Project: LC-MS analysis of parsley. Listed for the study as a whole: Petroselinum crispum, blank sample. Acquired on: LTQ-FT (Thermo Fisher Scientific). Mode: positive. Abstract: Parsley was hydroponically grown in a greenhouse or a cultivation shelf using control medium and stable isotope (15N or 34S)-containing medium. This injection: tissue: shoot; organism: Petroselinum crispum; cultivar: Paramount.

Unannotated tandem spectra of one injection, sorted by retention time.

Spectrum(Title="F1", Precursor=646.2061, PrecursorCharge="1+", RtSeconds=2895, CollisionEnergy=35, peakList={490.2032: 42, 618.3239: 100})

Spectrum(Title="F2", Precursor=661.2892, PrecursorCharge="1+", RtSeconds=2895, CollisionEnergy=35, peakList={285.1245: 53, 301.3192: 35, 344.3887: 38, 538.8556: 100, 572.6163: 27, 625.5720: 38, 629.1199: 40, 643.3705: 92})

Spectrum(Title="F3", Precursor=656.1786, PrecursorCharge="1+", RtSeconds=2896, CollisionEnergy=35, peakList={204.0953: 9, 245.0775: 6, 271.0417: 34, 272.3036: 34, 273.2301: 86, 274.0622: 100, 276.0946: 27, 289.2526: 10, 310.1691: 4, 312.1967: 4, 312.8345: 8, 327.9951: 16, 383.4209: 6, 404.2083: 6, 436.3094: 10, 438.1808: 6, 455.2701: 9, 492.1069: 31, 520.0713: 30, 521.2711: 11, 522.3857: 49, 523.1815: 26, 523.9686: 79, 524.6197: 14, 568.2248: 7, 570.2352: 5, 596.7167: 3, 599.2950: 5})

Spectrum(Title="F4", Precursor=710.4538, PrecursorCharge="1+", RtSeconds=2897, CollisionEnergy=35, peakList={220.7752: 2, 308.9747: 4, 321.9117: 2, 323.0140: 6, 353.2756: 4, 397.1855: 4, 441.3845: 7, 530.3033: 3, 548.4644: 2, 561.3946: 3, 573.2198: 2, 605.2410: 5, 649.4495: 5, 678.2635: 3, 693.2263: 100})

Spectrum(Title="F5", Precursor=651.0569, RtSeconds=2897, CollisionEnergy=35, peakList={271.0090: 100, 433.0699: 5, 475.1667: 3, 519.0547: 57, 565.0818: 5})

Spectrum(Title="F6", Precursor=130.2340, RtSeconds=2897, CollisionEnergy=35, peakList={73.9642: 5, 83.8757: 100, 101.9284: 3, 111.9886: 3})

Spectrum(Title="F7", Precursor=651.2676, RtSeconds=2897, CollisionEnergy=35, peakList={271.0856: 100, 433.1293: 5, 475.1691: 4, 519.1083: 63, 564.9913: 6})

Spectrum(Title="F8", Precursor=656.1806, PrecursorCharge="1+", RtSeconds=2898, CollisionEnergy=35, peakList={215.1635: 6, 271.0510: 45, 272.3014: 55, 273.0943: 51, 274.1463: 100, 275.0751: 17, 276.2476: 7, 314.0518: 11, 368.0464: 13, 404.2911: 12, 432.0457: 8, 433.2867: 9, 435.3491: 6, 437.0494: 26, 493.2413: 12, 503.4240: 12, 522.1342: 50, 523.2167: 39, 524.2109: 81, 612.4834: 40, 637.6396: 13})

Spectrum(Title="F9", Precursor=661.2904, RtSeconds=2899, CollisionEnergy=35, peakList={313.2237: 17, 378.3981: 34, 404.4896: 53, 526.3656: 23, 565.3354: 45, 574.3678: 45, 589.3339: 28, 611.2637: 25, 617.3427: 19, 629.5292: 34, 643.2287: 100})

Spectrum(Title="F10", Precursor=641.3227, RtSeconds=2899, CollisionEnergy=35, peakList={281.1425: 57, 422.4822: 59, 513.4210: 100, 521.4218: 55, 623.4689: 81, 626.5820: 77})

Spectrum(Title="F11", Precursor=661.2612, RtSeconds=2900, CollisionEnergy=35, peakList={370.4119: 22, 499.1617: 100, 613.2688: 81, 629.6838: 31, 642.9591: 26})

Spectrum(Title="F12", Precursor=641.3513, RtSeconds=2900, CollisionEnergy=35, peakList={339.0911: 100, 460.3817: 56, 597.3373: 31})

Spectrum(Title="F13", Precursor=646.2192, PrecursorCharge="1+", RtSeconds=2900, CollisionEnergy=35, peakList={572.5435: 68, 618.4385: 84, 628.4971: 100})

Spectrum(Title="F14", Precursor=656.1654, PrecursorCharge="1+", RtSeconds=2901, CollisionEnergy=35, peakList={227.7616: 7, 244.0944: 9, 271.0548: 42, 272.0723: 100, 273.0283: 24, 274.1703: 72, 275.1454: 54, 276.1310: 10, 327.9714: 16, 347.0556: 9, 436.3491: 19, 479.3920: 6, 480.3778: 6, 492.3287: 14, 520.9846: 13, 522.5844: 11, 523.5195: 91, 524.1993: 85, 570.3267: 7, 596.2608: 22, 638.5945: 7})

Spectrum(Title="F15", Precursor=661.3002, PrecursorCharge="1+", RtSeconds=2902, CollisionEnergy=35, peakList={288.3012: 58, 424.3708: 100, 512.4359: 40, 532.4407: 40, 617.4547: 59, 643.0959: 81})

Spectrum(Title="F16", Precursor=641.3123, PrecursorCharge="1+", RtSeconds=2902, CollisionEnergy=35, peakList={551.0549: 72, 583.6874: 100, 623.2344: 80})

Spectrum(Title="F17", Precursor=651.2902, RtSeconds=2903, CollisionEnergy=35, peakList={271.0663: 100, 403.1982: 2, 433.1729: 4, 475.1371: 3, 519.0746: 56, 565.0863: 6})

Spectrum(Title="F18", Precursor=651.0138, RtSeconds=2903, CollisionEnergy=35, peakList={271.0319: 100, 403.1595: 2, 433.0076: 5, 475.1378: 3, 519.0924: 61, 564.9833: 5})

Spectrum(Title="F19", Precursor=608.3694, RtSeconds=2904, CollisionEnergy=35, peakList={191.0433: 15, 234.9585: 17, 278.9571: 15, 323.0724: 5, 365.0944: 2, 367.1306: 10, 409.2415: 3, 410.9202: 11, 454.9911: 5, 572.5002: 18, 573.1939: 100})

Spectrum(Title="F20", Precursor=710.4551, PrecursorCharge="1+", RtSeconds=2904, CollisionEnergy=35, peakList={266.9796: 11, 297.3708: 20, 368.2117: 49, 694.2383: 100})

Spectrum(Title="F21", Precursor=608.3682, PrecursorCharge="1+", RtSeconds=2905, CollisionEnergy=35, peakList={190.9575: 18, 222.9775: 2, 235.0449: 21, 277.1238: 2, 278.8596: 15, 320.9968: 2, 322.9854: 6, 367.1648: 11, 411.1232: 8, 454.9328: 6, 487.1633: 2, 572.3554: 9, 573.1375: 100})

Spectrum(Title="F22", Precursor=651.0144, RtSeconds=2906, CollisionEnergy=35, peakList={271.1077: 100, 433.0331: 4, 475.0904: 4, 519.1108: 59, 565.0078: 6})

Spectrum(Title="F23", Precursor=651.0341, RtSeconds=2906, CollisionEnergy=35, peakList={271.0155: 100, 432.9822: 6, 475.1739: 4, 519.0510: 57, 565.1185: 5})

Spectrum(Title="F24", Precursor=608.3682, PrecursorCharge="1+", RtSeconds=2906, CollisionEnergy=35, peakList={190.8834: 14, 191.9161: 9, 234.9082: 8, 235.8001: 10, 278.8623: 12, 279.9279: 5, 322.9367: 4, 324.0116: 4, 366.4392: 3, 367.1551: 5, 368.0196: 4, 411.2322: 5, 412.0031: 4, 454.4750: 3, 455.4036: 5, 456.2581: 5, 573.4960: 23, 574.1736: 100})

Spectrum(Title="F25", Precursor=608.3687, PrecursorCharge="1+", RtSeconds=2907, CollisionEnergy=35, peakList={191.0485: 12, 192.0602: 6, 234.9712: 11, 236.0797: 10, 280.1254: 5, 322.1764: 3, 323.0621: 4, 324.1102: 6, 366.3514: 3, 367.2163: 3, 368.0790: 6, 411.0336: 4, 411.8505: 3, 455.0046: 3, 456.0942: 4, 573.2729: 8, 574.0859: 100})

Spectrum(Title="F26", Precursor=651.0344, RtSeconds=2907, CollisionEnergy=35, peakList={271.0530: 100, 433.1411: 5, 475.1458: 3, 519.1198: 61, 565.1029: 5})

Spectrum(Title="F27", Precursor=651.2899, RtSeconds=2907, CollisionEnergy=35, peakList={271.0129: 100, 433.1467: 5, 475.0927: 3, 519.0862: 57, 565.1432: 6})

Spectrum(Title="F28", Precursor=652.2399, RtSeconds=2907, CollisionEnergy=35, peakList={271.0836: 99, 272.0704: 100, 404.1397: 2, 433.2947: 3, 434.1061: 5, 476.1520: 7, 502.2446: 2, 519.2892: 29, 520.1131: 97, 566.0759: 8})

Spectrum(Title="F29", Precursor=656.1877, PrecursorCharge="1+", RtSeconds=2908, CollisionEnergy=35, peakList={271.1428: 58, 272.0692: 60, 273.1168: 73, 274.1772: 100, 275.1168: 16, 275.9652: 20, 308.8309: 8, 406.1271: 12, 456.2994: 12, 476.9286: 21, 479.0629: 9, 500.0917: 9, 504.4182: 9, 519.6752: 5, 520.8215: 10, 522.1152: 79, 523.0100: 32, 524.0966: 62, 567.4254: 12, 570.0504: 15, 570.6943: 6, 598.5475: 7})

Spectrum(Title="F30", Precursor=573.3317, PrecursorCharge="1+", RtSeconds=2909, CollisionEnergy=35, peakList={189.9853: 100, 201.8307: 40, 310.9300: 66, 545.5408: 55})

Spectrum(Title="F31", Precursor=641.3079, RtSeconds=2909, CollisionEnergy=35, peakList={478.5889: 31, 479.3784: 100, 570.3355: 17, 583.6465: 24})

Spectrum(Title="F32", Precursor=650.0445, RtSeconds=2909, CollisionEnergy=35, peakList={632.3852: 100})

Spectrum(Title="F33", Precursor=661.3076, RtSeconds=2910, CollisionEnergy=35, peakList={272.2141: 50, 319.0883: 71, 328.2734: 62, 352.9675: 44, 360.3290: 45, 481.2840: 70, 567.5209: 47, 617.0010: 53, 629.4980: 56, 643.3113: 100})

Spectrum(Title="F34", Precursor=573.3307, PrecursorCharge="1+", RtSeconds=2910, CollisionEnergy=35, peakList={188.8375: 100, 213.0712: 42, 219.0491: 23, 234.9873: 66, 260.8028: 58, 265.1944: 27, 271.2810: 49, 277.2596: 88, 309.1962: 18, 311.0779: 30, 353.3033: 36, 464.1100: 82, 555.0521: 74})

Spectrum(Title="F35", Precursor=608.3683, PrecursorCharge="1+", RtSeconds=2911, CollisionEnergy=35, peakList={190.9243: 10, 191.9899: 5, 193.0119: 7, 235.0170: 8, 236.0427: 5, 237.0811: 7, 279.0842: 3, 280.0043: 4, 280.9534: 6, 322.9391: 5, 324.0610: 3, 325.0565: 4, 367.0490: 4, 368.1106: 3, 369.0315: 7, 410.3510: 2, 412.1079: 3, 413.1571: 4, 454.9650: 3, 457.1080: 5, 533.1111: 4, 573.0622: 3, 574.3820: 15, 575.0703: 100})

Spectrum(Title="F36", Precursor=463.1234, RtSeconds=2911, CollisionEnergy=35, peakList={301.0348: 25, 307.9365: 100, 445.4416: 36})

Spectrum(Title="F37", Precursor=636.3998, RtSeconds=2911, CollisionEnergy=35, peakList={191.1092: 56, 233.2100: 7, 235.1152: 45, 265.1076: 4, 278.8253: 23, 297.2722: 9, 298.2631: 6, 309.2703: 19, 321.1036: 9, 323.0321: 17, 327.0674: 12, 337.2189: 4, 341.2277: 7, 355.2675: 5, 365.0288: 5, 367.2089: 19, 380.7123: 3, 398.8629: 2, 410.7338: 5, 411.4938: 5, 424.9938: 3, 429.4564: 3, 478.3789: 5, 486.6662: 3, 497.2530: 5, 498.0330: 5, 530.9678: 10, 555.7345: 4, 571.7480: 6, 573.1008: 100, 579.7329: 4, 589.3859: 8, 604.3034: 5, 618.5174: 5})

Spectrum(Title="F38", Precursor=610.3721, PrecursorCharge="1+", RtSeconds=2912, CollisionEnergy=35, peakList={190.8900: 7, 191.9510: 4, 193.0487: 6, 234.9633: 8, 236.0188: 4, 236.9586: 8, 278.9875: 5, 280.0642: 3, 281.0849: 7, 323.0738: 4, 323.9335: 4, 325.1191: 5, 366.8799: 4, 367.9818: 4, 369.0917: 6, 411.9376: 2, 413.1813: 4, 454.8297: 3, 455.9460: 2, 457.0579: 3, 574.1784: 8, 575.0309: 100})

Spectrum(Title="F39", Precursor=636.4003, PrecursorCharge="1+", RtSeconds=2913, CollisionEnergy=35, peakList={189.0400: 3, 191.0659: 67, 203.2415: 4, 223.0189: 5, 233.0845: 7, 234.9382: 52, 265.0092: 15, 272.1087: 5, 277.1587: 3, 278.9440: 54, 283.2332: 5, 306.8401: 3, 316.3156: 3, 321.2404: 3, 322.8255: 27, 327.3256: 6, 341.0615: 3, 354.2897: 3, 365.2567: 13, 367.0989: 27, 381.2917: 3, 385.3051: 5, 399.3431: 6, 408.9164: 8, 411.0389: 17, 418.1193: 7, 425.3966: 3, 454.1714: 10, 455.0339: 15, 467.1584: 2, 487.1841: 5, 512.9183: 2, 554.9269: 5, 571.5029: 3, 573.0649: 100, 618.2864: 4})

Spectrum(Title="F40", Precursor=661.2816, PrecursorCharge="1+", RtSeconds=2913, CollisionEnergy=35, peakList={335.2486: 25, 526.4299: 21, 541.5721: 17, 630.7344: 36, 643.2579: 100})
